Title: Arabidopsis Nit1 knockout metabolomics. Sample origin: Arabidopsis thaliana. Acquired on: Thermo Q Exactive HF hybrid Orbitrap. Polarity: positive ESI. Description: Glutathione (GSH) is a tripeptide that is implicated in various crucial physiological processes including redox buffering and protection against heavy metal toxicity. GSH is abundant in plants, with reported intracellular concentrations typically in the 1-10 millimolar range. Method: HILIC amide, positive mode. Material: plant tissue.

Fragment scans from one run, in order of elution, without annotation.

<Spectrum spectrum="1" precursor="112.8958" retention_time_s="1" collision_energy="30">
<peak_mz>112.896 70.065</peak_mz>
<RelativeIntensity>100 20</RelativeIntensity>
</Spectrum>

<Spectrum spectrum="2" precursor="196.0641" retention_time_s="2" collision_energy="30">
<peak_mz>196.065 84.044</peak_mz>
<RelativeIntensity>100 27</RelativeIntensity>
</Spectrum>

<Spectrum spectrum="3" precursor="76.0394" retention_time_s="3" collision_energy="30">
<peak_mz>64.694</peak_mz>
<RelativeIntensity>100</RelativeIntensity>
</Spectrum>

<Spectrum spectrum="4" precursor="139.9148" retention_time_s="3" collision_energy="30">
<peak_mz>126.878 78.817 69.798</peak_mz>
<RelativeIntensity>100 87 83</RelativeIntensity>
</Spectrum>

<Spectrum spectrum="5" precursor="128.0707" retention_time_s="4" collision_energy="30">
<peak_mz>128.070 82.065 100.076 83.085 50.013</peak_mz>
<RelativeIntensity>100 43 34 19 16</RelativeIntensity>
</Spectrum>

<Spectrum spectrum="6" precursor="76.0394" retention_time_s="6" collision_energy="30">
<peak_mz>76.039 64.719 50.147 69.415</peak_mz>
<RelativeIntensity>100 53 52 50</RelativeIntensity>
</Spectrum>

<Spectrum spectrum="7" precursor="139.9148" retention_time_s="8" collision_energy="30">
<peak_mz>90.350 135.716 78.191 82.347 110.051 51.104</peak_mz>
<RelativeIntensity>100 94 86 81 80 78</RelativeIntensity>
</Spectrum>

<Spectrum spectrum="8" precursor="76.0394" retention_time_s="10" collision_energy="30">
<peak_mz>76.040 66.844</peak_mz>
<RelativeIntensity>100 44</RelativeIntensity>
</Spectrum>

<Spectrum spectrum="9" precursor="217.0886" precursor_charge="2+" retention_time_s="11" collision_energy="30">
<peak_mz>143.999 161.026 142.996 160.022 96.052 95.049 217.088 105.045 57.070 226.456</peak_mz>
<RelativeIntensity>100 100 90 61 21 16 14 9 7 5</RelativeIntensity>
</Spectrum>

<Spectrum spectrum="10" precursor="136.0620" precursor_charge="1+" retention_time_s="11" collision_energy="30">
<peak_mz>136.062 71.915</peak_mz>
<RelativeIntensity>100 2</RelativeIntensity>
</Spectrum>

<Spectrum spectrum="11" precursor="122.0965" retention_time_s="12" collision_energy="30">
<peak_mz>122.097 79.054</peak_mz>
<RelativeIntensity>100 1</RelativeIntensity>
</Spectrum>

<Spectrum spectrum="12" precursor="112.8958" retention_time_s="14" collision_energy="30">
<peak_mz>112.896 57.732 62.283 79.296 75.336</peak_mz>
<RelativeIntensity>100 52 51 51 50</RelativeIntensity>
</Spectrum>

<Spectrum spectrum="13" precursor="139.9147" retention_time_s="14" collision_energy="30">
<peak_mz>125.940 52.950 114.947 101.932 122.047 132.943 100.107 102.046 81.045 74.974</peak_mz>
<RelativeIntensity>100 78 75 75 74 71 67 65 65 65</RelativeIntensity>
</Spectrum>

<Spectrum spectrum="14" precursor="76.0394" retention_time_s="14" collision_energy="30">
<peak_mz>76.040 56.345 58.065</peak_mz>
<RelativeIntensity>100 55 54</RelativeIntensity>
</Spectrum>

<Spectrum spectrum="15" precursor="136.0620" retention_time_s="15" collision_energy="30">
<peak_mz>136.062 71.193</peak_mz>
<RelativeIntensity>100 2</RelativeIntensity>
</Spectrum>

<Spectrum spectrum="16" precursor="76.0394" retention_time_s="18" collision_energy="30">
<peak_mz>76.039 58.065</peak_mz>
<RelativeIntensity>100 81</RelativeIntensity>
</Spectrum>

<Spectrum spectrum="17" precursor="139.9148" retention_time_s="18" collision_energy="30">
<peak_mz>62.214 50.367</peak_mz>
<RelativeIntensity>100 96</RelativeIntensity>
</Spectrum>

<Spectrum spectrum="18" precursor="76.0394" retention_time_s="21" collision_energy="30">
<peak_mz>76.039 58.065</peak_mz>
<RelativeIntensity>100 81</RelativeIntensity>
</Spectrum>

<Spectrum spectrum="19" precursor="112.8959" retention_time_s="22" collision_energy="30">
<peak_mz>112.895 85.118 96.044</peak_mz>
<RelativeIntensity>100 72 71</RelativeIntensity>
</Spectrum>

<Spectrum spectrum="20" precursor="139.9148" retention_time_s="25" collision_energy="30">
<peak_mz>53.583 131.123 50.830 91.508 118.119 67.394 56.636 124.327 55.125</peak_mz>
<RelativeIntensity>100 97 90 87 85 83 80 79 70</RelativeIntensity>
</Spectrum>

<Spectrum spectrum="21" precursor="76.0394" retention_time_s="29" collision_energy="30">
<peak_mz>76.039 50.397</peak_mz>
<RelativeIntensity>100 100</RelativeIntensity>
</Spectrum>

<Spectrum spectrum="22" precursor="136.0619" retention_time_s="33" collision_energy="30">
<peak_mz>136.062 128.079</peak_mz>
<RelativeIntensity>100 3</RelativeIntensity>
</Spectrum>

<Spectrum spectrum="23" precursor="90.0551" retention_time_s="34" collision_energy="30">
<peak_mz>72.081</peak_mz>
<RelativeIntensity>100</RelativeIntensity>
</Spectrum>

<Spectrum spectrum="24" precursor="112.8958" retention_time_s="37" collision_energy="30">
<peak_mz>112.895 97.429 62.833</peak_mz>
<RelativeIntensity>100 68 65</RelativeIntensity>
</Spectrum>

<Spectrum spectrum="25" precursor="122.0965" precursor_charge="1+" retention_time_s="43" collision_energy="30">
<peak_mz>122.097 79.054</peak_mz>
<RelativeIntensity>100 1</RelativeIntensity>
</Spectrum>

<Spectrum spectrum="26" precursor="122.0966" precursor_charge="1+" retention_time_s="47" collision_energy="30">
<peak_mz>122.097 79.054</peak_mz>
<RelativeIntensity>100 1</RelativeIntensity>
</Spectrum>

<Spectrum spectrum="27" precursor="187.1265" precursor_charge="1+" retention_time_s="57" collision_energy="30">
<peak_mz>88.022 187.127 83.086 105.048 142.069 170.118 55.055 59.991</peak_mz>
<RelativeIntensity>100 76 19 5 4 3 2 2</RelativeIntensity>
</Spectrum>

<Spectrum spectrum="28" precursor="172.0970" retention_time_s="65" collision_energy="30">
<peak_mz>172.097 112.076 70.065 130.086 89.071 72.045 140.071 90.074 109.101 144.066</peak_mz>
<RelativeIntensity>100 75 48 25 19 13 13 9 6 5</RelativeIntensity>
</Spectrum>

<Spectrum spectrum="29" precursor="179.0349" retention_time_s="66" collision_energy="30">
<peak_mz>115.041 114.037 120.056 71.990 56.058 55.055 119.053 72.994 179.039</peak_mz>
<RelativeIntensity>100 38 14 13 12 10 6 5 5</RelativeIntensity>
</Spectrum>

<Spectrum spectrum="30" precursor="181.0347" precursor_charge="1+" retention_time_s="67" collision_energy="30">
<peak_mz>117.037 115.041 116.033 56.058 114.037 55.055 120.056 73.986 122.052 71.990</peak_mz>
<RelativeIntensity>100 95 35 25 24 18 14 13 13 11</RelativeIntensity>
</Spectrum>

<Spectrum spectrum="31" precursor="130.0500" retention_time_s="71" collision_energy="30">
<peak_mz>84.045 88.076 130.050 74.097 57.070</peak_mz>
<RelativeIntensity>100 28 19 13 13</RelativeIntensity>
</Spectrum>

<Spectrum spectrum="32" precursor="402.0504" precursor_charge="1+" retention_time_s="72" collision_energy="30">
<peak_mz>338.052 323.028</peak_mz>
<RelativeIntensity>100 3</RelativeIntensity>
</Spectrum>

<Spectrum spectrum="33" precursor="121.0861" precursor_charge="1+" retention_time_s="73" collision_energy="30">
<peak_mz>121.088 59.049</peak_mz>
<RelativeIntensity>100 98</RelativeIntensity>
</Spectrum>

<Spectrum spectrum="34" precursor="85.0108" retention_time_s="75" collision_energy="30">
<peak_mz>85.011 57.053 67.992 68.050</peak_mz>
<RelativeIntensity>100 2 2 2</RelativeIntensity>
</Spectrum>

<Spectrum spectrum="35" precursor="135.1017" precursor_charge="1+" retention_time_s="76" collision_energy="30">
<peak_mz>59.049</peak_mz>
<RelativeIntensity>100</RelativeIntensity>
</Spectrum>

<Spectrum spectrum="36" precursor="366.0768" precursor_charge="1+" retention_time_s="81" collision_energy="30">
<peak_mz>302.078 366.077 119.053 212.024 101.042 178.036 348.066 155.061 226.133 148.025</peak_mz>
<RelativeIntensity>100 33 12 8 7 4 3 3 3 3</RelativeIntensity>
</Spectrum>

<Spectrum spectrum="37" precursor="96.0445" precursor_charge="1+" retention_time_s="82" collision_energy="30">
<peak_mz>96.044 68.050</peak_mz>
<RelativeIntensity>100 4</RelativeIntensity>
</Spectrum>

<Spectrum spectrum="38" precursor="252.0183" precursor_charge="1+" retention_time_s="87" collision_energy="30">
<peak_mz>188.020 84.081 160.025 119.053 252.019</peak_mz>
<RelativeIntensity>100 51 50 3 3</RelativeIntensity>
</Spectrum>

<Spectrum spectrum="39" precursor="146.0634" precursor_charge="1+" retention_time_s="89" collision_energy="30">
<peak_mz>146.060 55.055 61.011 101.042 82.065 87.026 98.060 65.006 81.034 75.026</peak_mz>
<RelativeIntensity>100 8 7 7 7 6 6 3 2 1</RelativeIntensity>
</Spectrum>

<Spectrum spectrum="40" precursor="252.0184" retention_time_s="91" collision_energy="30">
<peak_mz>188.020 160.025 84.081 200.080 168.039</peak_mz>
<RelativeIntensity>100 45 40 3 3</RelativeIntensity>
</Spectrum>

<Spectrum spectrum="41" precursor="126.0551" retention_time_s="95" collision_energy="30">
<peak_mz>108.045 126.055</peak_mz>
<RelativeIntensity>100 99</RelativeIntensity>
</Spectrum>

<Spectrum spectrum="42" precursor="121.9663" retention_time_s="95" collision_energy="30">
<peak_mz>79.054 81.070</peak_mz>
<RelativeIntensity>100 93</RelativeIntensity>
</Spectrum>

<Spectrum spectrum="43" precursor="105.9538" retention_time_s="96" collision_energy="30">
<peak_mz>64.927 60.045 88.039</peak_mz>
<RelativeIntensity>100 12 2</RelativeIntensity>
</Spectrum>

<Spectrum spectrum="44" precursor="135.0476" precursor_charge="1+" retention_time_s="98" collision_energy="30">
<peak_mz>117.037 51.944</peak_mz>
<RelativeIntensity>100 16</RelativeIntensity>
</Spectrum>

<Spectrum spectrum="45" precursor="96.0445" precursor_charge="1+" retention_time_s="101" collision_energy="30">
<peak_mz>96.044 78.034</peak_mz>
<RelativeIntensity>100 2</RelativeIntensity>
</Spectrum>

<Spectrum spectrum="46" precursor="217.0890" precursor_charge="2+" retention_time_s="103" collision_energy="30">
<peak_mz>143.999 217.086 161.026 142.996 160.022 113.060 212.844 95.049 96.053 202.063</peak_mz>
<RelativeIntensity>100 86 77 69 53 28 22 20 19 17</RelativeIntensity>
</Spectrum>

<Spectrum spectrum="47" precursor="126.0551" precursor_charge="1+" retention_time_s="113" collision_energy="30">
<peak_mz>126.055 108.045</peak_mz>
<RelativeIntensity>100 40</RelativeIntensity>
</Spectrum>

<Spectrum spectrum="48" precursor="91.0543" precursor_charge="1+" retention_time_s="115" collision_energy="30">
<peak_mz>91.054 65.039</peak_mz>
<RelativeIntensity>100 17</RelativeIntensity>
</Spectrum>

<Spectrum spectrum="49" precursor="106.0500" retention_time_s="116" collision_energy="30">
<peak_mz>64.927 60.045 88.039</peak_mz>
<RelativeIntensity>100 64 9</RelativeIntensity>
</Spectrum>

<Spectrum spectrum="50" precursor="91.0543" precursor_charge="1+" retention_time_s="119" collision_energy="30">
<peak_mz>91.054 65.039</peak_mz>
<RelativeIntensity>100 15</RelativeIntensity>
</Spectrum>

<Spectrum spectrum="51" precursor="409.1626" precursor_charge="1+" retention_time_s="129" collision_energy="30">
<peak_mz>203.052 218.402</peak_mz>
<RelativeIntensity>100 78</RelativeIntensity>
</Spectrum>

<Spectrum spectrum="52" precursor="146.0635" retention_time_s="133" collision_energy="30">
<peak_mz>146.061 55.055 82.065 87.026 61.011 101.042 121.966 98.060 118.065 65.006</peak_mz>
<RelativeIntensity>100 32 27 24 24 22 19 18 17 16</RelativeIntensity>
</Spectrum>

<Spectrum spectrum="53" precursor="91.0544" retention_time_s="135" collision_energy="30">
<peak_mz>91.054 65.039</peak_mz>
<RelativeIntensity>100 16</RelativeIntensity>
</Spectrum>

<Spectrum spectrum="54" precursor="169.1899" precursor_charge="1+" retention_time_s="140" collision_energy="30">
<peak_mz>101.060 169.190 59.049 69.137</peak_mz>
<RelativeIntensity>100 69 9 2</RelativeIntensity>
</Spectrum>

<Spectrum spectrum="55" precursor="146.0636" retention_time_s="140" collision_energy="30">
<peak_mz>146.060 82.065 55.054 61.011 101.042 87.026 128.050 98.060 65.006 121.966</peak_mz>
<RelativeIntensity>100 19 17 17 16 16 13 12 9 9</RelativeIntensity>
</Spectrum>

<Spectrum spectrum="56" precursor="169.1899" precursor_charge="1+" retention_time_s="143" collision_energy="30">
<peak_mz>101.060 169.190 59.049</peak_mz>
<RelativeIntensity>100 72 9</RelativeIntensity>
</Spectrum>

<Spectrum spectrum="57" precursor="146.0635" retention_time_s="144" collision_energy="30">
<peak_mz>146.061 61.011 55.055 82.065 101.042 87.026 98.060 121.966 128.050 122.970</peak_mz>
<RelativeIntensity>100 26 25 22 21 16 15 14 12 10</RelativeIntensity>
</Spectrum>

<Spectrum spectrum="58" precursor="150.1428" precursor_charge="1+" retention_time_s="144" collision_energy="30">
<peak_mz>91.069 150.143 60.081</peak_mz>
<RelativeIntensity>100 29 8</RelativeIntensity>
</Spectrum>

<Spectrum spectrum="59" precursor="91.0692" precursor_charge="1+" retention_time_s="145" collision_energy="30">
<peak_mz>91.069 65.039</peak_mz>
<RelativeIntensity>100 3</RelativeIntensity>
</Spectrum>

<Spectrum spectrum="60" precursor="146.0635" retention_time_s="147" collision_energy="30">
<peak_mz>146.062 61.011 101.042 55.055 82.065 87.026 98.060 121.967 122.970 81.034</peak_mz>
<RelativeIntensity>100 44 34 34 33 31 22 14 14 8</RelativeIntensity>
</Spectrum>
